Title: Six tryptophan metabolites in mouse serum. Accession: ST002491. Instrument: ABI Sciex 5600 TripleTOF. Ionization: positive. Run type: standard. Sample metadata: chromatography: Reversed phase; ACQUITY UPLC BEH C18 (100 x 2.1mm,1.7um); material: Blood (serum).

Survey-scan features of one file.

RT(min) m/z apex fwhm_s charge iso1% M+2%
1.90 287.145 1.1e2 29 - - -
1.90 124.074 1.1e2 21 - - -
1.90 316.182 1.0e2 17 - - -
1.90 297.081 9.7e1 38 - - -
1.90 186.981 9.2e1 29 - - -
1.90 183.963 9.2e1 24 - - -
1.90 286.920 8.6e1 24 - - -
1.90 352.238 8.5e1 21 - - -
1.90 185.114 7.7e1 26 - - -
1.90 56.049 6.3e1 24 - - -
1.90 262.912 5.5e1 26 - - -
1.94 392.815 9.1e1 26 - - -
1.94 425.309 7.0e1 17 - - -
1.94 279.158 5.0e1 21 - - -
1.98 189.102 9.2e2 7 - - -
1.98 256.078 1.2e2 14 - - -
1.98 230.890 7.1e1 19 - - -
1.98 361.233 5.7e1 12 - - -
2.02 155.001 3.0e2 21 - - -
2.02 313.905 1.3e2 38 - - -
2.02 234.097 1.1e2 17 - - -
2.02 184.057 9.6e1 24 - - -
2.06 191.938 1.1e2 57 - - -
2.06 475.289 1.0e2 21 - - -
2.06 160.964 9.9e1 50 - - -
2.06 179.102 9.5e1 21 - - -
2.06 257.100 8.4e1 40 - - -
2.06 98.984 6.6e1 45 - - -
2.06 116.973 5.9e1 19 - - -
2.10 208.943 4.2e2 48 - - -
2.10 176.069 3.8e2 12 - - -
2.10 193.096 3.6e2 10 - - -
2.10 417.244 3.3e2 17 - - -
2.10 225.912 2.0e2 26 - - -
2.10 154.966 1.8e2 59 - - -
2.10 262.858 1.4e2 24 - - -
2.10 172.978 1.3e2 12 - - -
2.10 286.832 1.3e2 17 - - -
2.10 174.055 7.9e1 17 - - -
2.10 111.967 7.5e1 24 - - -
2.10 332.211 6.0e1 17 - - -
2.14 239.161 2.9e2 17 - - -
2.14 358.199 2.7e2 14 - - -
2.14 115.961 2.4e2 10 - - -
2.14 85.940 1.9e2 24 - - -
2.14 239.236 1.7e2 12 - - -
2.14 126.966 1.7e2 26 - - -
2.14 329.158 1.6e2 55 - - -
2.14 108.961 1.4e2 17 - - -
2.14 219.897 1.3e2 17 - - -
2.14 191.104 1.2e2 48 - - -
2.14 138.971 1.2e2 52 - - -
2.14 181.926 1.2e2 17 - - -
2.14 77.999 9.9e1 24 - - -
2.14 139.986 9.7e1 21 - - -
2.14 453.309 9.6e1 19 - - -
2.14 100.931 6.0e1 71 - - -
2.14 80.946 4.0e1 21 - - -
2.18 140.997 1.3e2 19 - - -
2.18 303.881 1.2e2 12 - - -
2.18 210.926 9.3e1 17 - - -
2.18 371.204 9.1e1 57 - - -
2.18 221.153 7.3e1 59 - - -
2.18 185.922 6.8e1 40 - - -
2.22 191.081 1.1e3 14 - - -
2.22 213.063 9.4e2 14 - - -
2.22 162.055 3.4e2 14 - - -
2.26 409.279 1.7e2 24 - - -
2.26 269.136 1.2e2 29 - - -
2.26 467.320 9.7e1 76 - - -
2.26 265.862 9.0e1 24 - - -
2.26 115.938 5.7e1 17 - - -
2.26 94.966 5.6e1 19 - - -
2.30 367.268 2.5e2 17 - - -
2.30 82.997 2.2e2 29 - - -
2.30 145.954 1.6e2 57 - - -
2.30 227.088 1.6e2 59 - - -
2.30 365.134 1.5e2 17 - - -
2.30 295.897 1.4e2 14 - - -
2.30 115.074 1.3e2 24 - - -
2.30 137.963 1.3e2 33 - - -
2.30 130.158 1.3e2 17 - - -
2.30 301.141 1.2e2 29 - - -
2.30 295.852 1.0e2 48 - - -
2.30 187.923 8.4e1 26 - - -
2.30 161.971 8.1e1 24 - - -
2.30 186.983 8.1e1 36 - - -
2.30 132.929 8.1e1 14 - - -
2.30 56.050 7.1e1 33 - - -
2.30 195.101 6.6e1 24 - - -
2.30 302.167 6.6e1 33 - - -
2.30 185.983 6.5e1 14 - - -
2.30 89.507 4.5e1 14 - - -
2.34 176.929 4.2e2 7 - - -
2.34 336.130 1.7e2 21 - - -
2.34 245.100 1.4e2 21 - - -
2.34 293.195 1.2e2 71 - - -
2.34 122.096 1.1e2 24 - - -
2.34 275.161 7.6e1 26 - - -
2.34 129.935 3.6e1 14 - - -
2.38 425.312 1.4e2 17 - - -
2.38 181.083 5.2e1 24 - - -
2.38 511.347 4.8e1 19 - - -
2.38 118.938 4.2e1 26 - - -
2.42 141.089 3.6e1 17 - - -
2.46 73.944 1.2e2 36 - - -
2.46 247.892 9.2e1 24 - - -
2.46 392.818 8.2e1 21 - - -
2.46 230.892 6.9e1 24 - - -
2.46 157.047 6.9e1 19 - - -
2.46 337.224 6.6e1 19 - - -
2.50 387.825 3.0e2 19 - - -
2.50 431.259 2.5e2 21 - - -
2.50 129.959 2.2e2 17 - - -
2.50 275.888 2.1e2 81 - - -
2.50 140.992 1.9e2 52 - - -
2.50 395.262 1.7e2 24 - - -
2.50 183.062 1.5e2 78 - - -
2.50 172.977 1.5e2 10 - - -
2.50 445.278 1.3e2 10 - - -
2.50 139.110 1.3e2 24 - - -
2.50 134.079 1.2e2 14 - - -
2.50 453.304 1.1e2 24 - - -
2.50 90.947 1.0e2 10 - - -
2.50 239.086 9.7e1 19 - - -
2.50 373.099 9.7e1 19 - - -
2.50 288.927 6.4e1 19 - - -
2.54 173.079 7.5e2 7 - - -
2.54 297.084 8.4e1 26 - - -
2.54 253.837 6.6e1 21 - - -
2.54 68.982 4.2e1 19 - - -
2.54 253.908 3.6e1 19 - - -
2.58 150.929 4.8e1 12 - - -
2.62 293.855 1.7e2 124 - - -
2.62 387.235 1.4e2 83 - - -
2.62 219.898 1.2e2 21 - - -
2.62 176.984 1.1e2 33 - - -
2.62 183.066 1.1e2 38 - - -
2.62 278.894 1.0e2 24 - - -
2.62 193.924 9.3e1 14 - - -
2.62 272.880 8.8e1 45 - - -
2.62 307.081 6.8e1 21 - - -
2.62 313.848 6.8e1 14 - - -
2.65 84.959 4.2e2 302 - - -
2.65 315.178 3.2e2 95 - - -
2.65 122.096 3.1e2 7 - - -
2.65 303.884 2.4e2 26 - - -
2.65 185.079 2.0e2 12 - - -
2.65 475.290 1.9e2 14 - - -
2.65 153.053 1.8e2 10 - - -
2.65 146.937 1.7e2 10 - - -
2.65 327.180 1.5e2 12 - - -
2.65 101.059 1.3e2 12 - - -
2.65 210.929 1.2e2 24 - - -
2.65 127.974 9.2e1 17 - - -
2.65 52.006 7.5e1 33 - - -
2.65 101.963 6.9e1 31 - - -
2.69 413.265 4.2e2 14 - - -
2.69 55.011 3.2e2 10 - - -
2.69 53.845 2.8e2 10 - - -
2.69 357.187 2.3e2 24 - - -
2.69 227.090 2.2e2 19 - - -
2.69 162.056 2.1e2 10 - - -
2.69 417.247 2.1e2 14 - - -
2.69 279.094 2.0e2 62 - - -
2.69 384.310 1.9e2 43 - - -
2.69 151.112 1.7e2 21 - - -
2.69 205.085 1.7e2 21 - - -
2.69 110.960 1.6e2 21 - - -
2.69 151.035 1.3e2 19 - - -
2.69 187.924 1.2e2 24 - - -
2.69 95.972 1.1e2 19 - - -
2.69 239.237 9.9e1 33 - - -
2.69 213.071 8.4e1 26 - - -
2.69 107.950 8.0e1 74 - - -
2.69 389.986 7.6e1 17 - - -
2.69 153.127 7.3e1 55 - - -
2.69 135.944 6.6e1 24 - - -
2.73 194.117 2.9e2 14 - - -
2.73 408.785 7.2e1 24 - - -
2.77 191.081 2.4e2 12 - - -
2.77 91.054 9.0e1 21 - - -
2.77 213.922 5.0e1 26 - - -
2.81 453.304 1.2e2 10 - - -
2.81 272.155 1.2e2 38 - - -
2.81 371.204 1.1e2 48 - - -
2.81 161.012 1.1e2 74 - - -
2.81 371.316 9.9e1 64 - - -
2.81 135.926 9.8e1 21 - - -
2.81 234.097 9.8e1 40 - - -
2.81 216.129 9.5e1 50 - - -
2.81 183.962 8.4e1 12 - - -
2.81 164.920 6.8e1 21 - - -
2.81 256.081 6.7e1 12 - - -
2.81 185.926 6.3e1 26 - - -
2.81 212.053 6.1e1 38 - - -
2.81 432.266 6.1e1 17 - - -
2.81 145.034 3.8e1 21 - - -
2.85 140.995 2.9e2 14 - - -
2.85 329.194 2.5e2 57 - - -
2.85 301.069 1.6e2 7 - - -
2.85 223.988 1.6e2 67 - - -
2.85 223.064 1.3e2 12 - - -
2.85 115.965 8.7e1 26 - - -
2.85 184.925 8.5e1 14 - - -
2.89 355.106 5.5e1 12 - - -
2.89 278.899 5.2e1 21 - - -
2.93 245.099 8.9e1 19 - - -
2.93 286.921 7.3e1 24 - - -
2.93 425.306 6.6e1 19 - - -
2.93 392.817 4.6e1 17 - - -
2.97 55.008 2.8e2 57 - - -
2.97 258.251 4.2e1 14 - - -
3.05 163.077 1.2e2 24 - - -
3.05 291.862 1.0e2 24 - - -
3.05 155.972 9.5e1 24 - - -
3.05 219.897 9.0e1 31 - - -
3.05 123.079 6.6e1 48 - - -
3.05 221.152 6.2e1 24 - - -
3.05 116.974 5.8e1 19 - - -
3.05 267.897 5.6e1 17 - - -
3.05 123.962 5.3e1 31 - - -
3.05 68.982 4.9e1 19 - - -
3.09 313.145 2.9e2 12 - - -
3.09 401.214 2.6e2 12 - - -
3.09 294.861 2.5e2 57 - - -
3.09 329.160 2.4e2 10 - - -
3.09 69.011 2.3e2 26 - - -
3.09 111.968 1.7e2 14 - - -
3.09 475.287 1.6e2 17 - - -
3.09 209.942 1.6e2 24 - - -
3.09 297.082 1.4e2 10 - - -
3.09 395.263 1.4e2 33 - - -
3.09 237.865 1.3e2 17 - - -
3.09 177.948 1.2e2 14 - - -
3.09 246.863 1.1e2 14 - - -
3.09 132.965 1.1e2 43 - - -
3.09 296.862 1.0e2 12 - - -
3.09 247.892 8.2e1 21 - - -
3.09 183.927 7.8e1 10 - - -
3.09 284.834 7.8e1 26 - - -
3.09 139.986 6.8e1 19 - - -
3.09 138.974 6.8e1 10 - - -
3.13 226.952 7.3e1 40 - - -
3.13 345.188 6.2e1 26 - - -
3.13 125.963 5.9e1 33 - - -
3.13 441.298 5.3e1 17 - - -
3.17 251.184 1.4e2 29 - - -
3.17 313.903 1.1e2 29 - - -
3.17 184.962 8.0e1 17 - - -
3.17 357.189 7.6e1 31 - - -
3.17 253.910 6.9e1 14 - - -
3.17 217.860 6.7e1 17 - - -
3.17 315.141 5.3e1 26 - - -
3.21 255.059 8.8e2 24 - - -
3.21 297.106 1.7e2 14 - - -
3.21 230.890 7.8e1 36 - - -
3.21 140.961 7.0e1 26 - - -
3.21 141.936 6.7e1 48 - - -
3.25 202.048 1.8e2 26 - - -
3.25 299.147 1.7e2 95 - - -
3.25 363.078 1.2e2 14 - - -
3.25 201.073 1.0e2 57 - - -
3.25 385.119 9.0e1 17 - - -
3.25 227.065 6.3e1 17 - - -
3.25 288.921 6.2e1 31 - - -
3.25 243.086 5.9e1 17 - - -
3.25 195.099 5.9e1 29 - - -
3.25 223.096 5.1e1 24 - - -
3.25 91.056 4.9e1 26 - - -
3.29 359.204 3.5e2 19 - - -
3.29 489.298 3.2e2 14 - - -
3.29 155.067 2.4e2 12 - - -
3.29 179.069 2.3e2 10 - - -
3.29 351.237 1.8e2 33 - - -
3.29 214.916 1.8e2 12 - - -
3.29 135.926 1.8e2 10 - - -
3.29 156.042 1.7e2 43 - - -
3.29 274.171 1.6e2 12 - - -
3.29 107.951 1.6e2 12 - - -
3.29 187.071 1.5e2 24 - - -
3.29 126.966 1.4e2 50 - - -
3.29 275.161 1.2e2 33 - - -
3.29 191.939 1.0e2 21 - - -
3.29 239.235 8.4e1 19 - - -
3.29 262.914 7.9e1 38 - - -
3.29 52.005 7.9e1 43 - - -
3.29 283.829 6.1e1 24 - - -
3.29 167.106 4.7e1 21 - - -
3.33 217.104 7.8e2 10 - - -
3.33 241.884 1.2e2 55 - - -
3.37 256.063 7.9e1 19 - - -
3.37 408.784 6.9e1 21 - - -
3.37 109.101 4.0e1 29 - - -
3.37 136.923 3.7e1 17 - - -
3.41 351.099 9.1e1 14 - - -
3.41 87.942 5.1e1 19 - - -
3.41 244.947 4.7e1 12 - - -
3.41 54.497 4.5e1 38 - - -
3.45 233.076 1.1e2 29 - - -
3.45 239.089 1.1e2 64 - - -
3.45 213.073 1.0e2 24 - - -
3.45 371.315 8.8e1 31 - - -
3.45 355.070 8.6e1 29 - - -
3.45 446.125 8.0e1 17 - - -
3.45 140.964 7.5e1 17 - - -
3.45 123.965 7.2e1 38 - - -
3.45 239.160 5.9e1 21 - - -
3.45 101.964 5.8e1 40 - - -
3.45 201.888 4.3e1 17 - - -
3.49 249.187 2.9e2 12 - - -
3.49 161.094 2.0e2 10 - - -
3.49 409.276 2.0e2 10 - - -
3.49 184.058 1.8e2 43 - - -
3.49 215.065 1.6e2 10 - - -
3.49 119.087 1.6e2 12 - - -
3.49 80.049 1.6e2 10 - - -
3.49 286.832 1.4e2 12 - - -
3.49 445.118 1.3e2 14 - - -
3.49 179.106 1.1e2 10 - - -
3.49 183.930 1.1e2 24 - - -
3.49 134.080 1.1e2 17 - - -
3.49 271.032 1.0e2 29 - - -
3.49 130.159 9.9e1 48 - - -
3.49 392.817 9.6e1 12 - - -
3.49 369.196 9.3e1 38 - - -
3.49 77.998 9.1e1 52 - - -
3.49 90.506 7.5e1 29 - - -
3.49 139.987 7.2e1 19 - - -
3.49 125.966 5.4e1 17 - - -
3.53 210.932 1.0e2 17 - - -
3.53 146.936 5.1e1 31 - - -
3.57 247.892 8.6e1 21 - - -
3.61 78.999 7.4e1 14 - - -
3.64 413.267 4.2e2 19 1 24 -
3.64 114.970 2.5e2 38 - - -
3.64 313.906 2.2e2 12 - - -
3.64 102.091 1.9e2 38 - - -
3.64 453.303 1.8e2 24 - - -
3.64 177.950 1.6e2 17 - - -
3.64 185.924 1.5e2 45 - - -
3.64 87.925 1.4e2 14 - - -
3.64 332.209 1.3e2 19 - - -
3.64 69.011 1.3e2 36 - - -
3.64 177.090 1.2e2 17 - - -
3.64 193.123 9.9e1 36 - - -
3.64 183.923 8.0e1 24 - - -
3.68 295.851 2.3e2 12 - - -
3.68 138.973 2.0e2 14 - - -
3.68 302.166 1.9e2 10 - - -
3.68 82.013 1.7e2 24 - - -
3.68 160.964 1.4e2 38 - - -
3.68 467.318 1.3e2 38 - - -
3.68 184.925 1.3e2 12 - - -
3.68 180.066 1.1e2 38 - - -
3.68 181.085 1.0e2 12 - - -
3.68 296.862 9.8e1 12 - - -
3.68 174.955 9.5e1 12 - - -
3.68 109.943 7.5e1 14 - - -
3.68 225.912 7.5e1 26 - - -
3.68 253.837 5.3e1 12 - - -
3.72 253.181 7.0e1 29 - - -
3.76 146.060 1.0e3 7 - - -
3.76 160.039 9.3e2 10 - - -
3.76 304.962 5.6e2 10 - - -
3.76 219.897 6.9e1 26 - - -
3.80 228.026 8.5e2 10 - - -
3.80 132.044 3.6e2 10 - - -
3.80 178.049 2.8e2 12 - - -
3.80 392.286 2.7e2 29 - - -
3.80 250.008 2.4e2 12 - - -
3.80 222.038 2.3e2 7 - - -
3.80 205.037 2.0e2 10 - - -
3.80 204.027 1.8e2 12 - - -
3.80 155.067 8.4e1 24 - - -
3.80 326.943 8.4e1 14 - - -
3.80 158.154 8.1e1 36 - - -
3.80 54.496 7.7e1 55 - - -
3.80 308.207 7.4e1 48 - - -
3.84 220.023 5.6e2 12 - - -
3.84 445.278 4.6e2 12 - - -
3.84 299.983 3.0e2 12 - - -
3.84 241.102 2.5e2 17 - - -
3.84 275.891 2.2e2 33 - - -
3.84 278.894 1.7e2 17 - - -
3.84 110.959 1.6e2 12 - - -
3.84 256.079 9.9e1 21 - - -
3.84 68.982 9.3e1 26 - - -
3.84 120.969 8.9e1 36 - - -
3.84 276.121 8.3e1 12 - - -
3.84 426.315 7.7e1 19 - - -
3.84 124.086 6.9e1 19 - - -
3.88 447.291 1.9e2 48 - - -
3.88 357.185 1.2e2 21 - - -
3.88 459.258 1.0e2 17 - - -
3.88 301.139 1.0e2 40 - - -
3.88 214.915 9.6e1 31 - - -
3.88 188.034 8.1e1 24 - - -
3.88 193.083 7.9e1 26 - - -
3.88 219.173 4.1e1 24 - - -
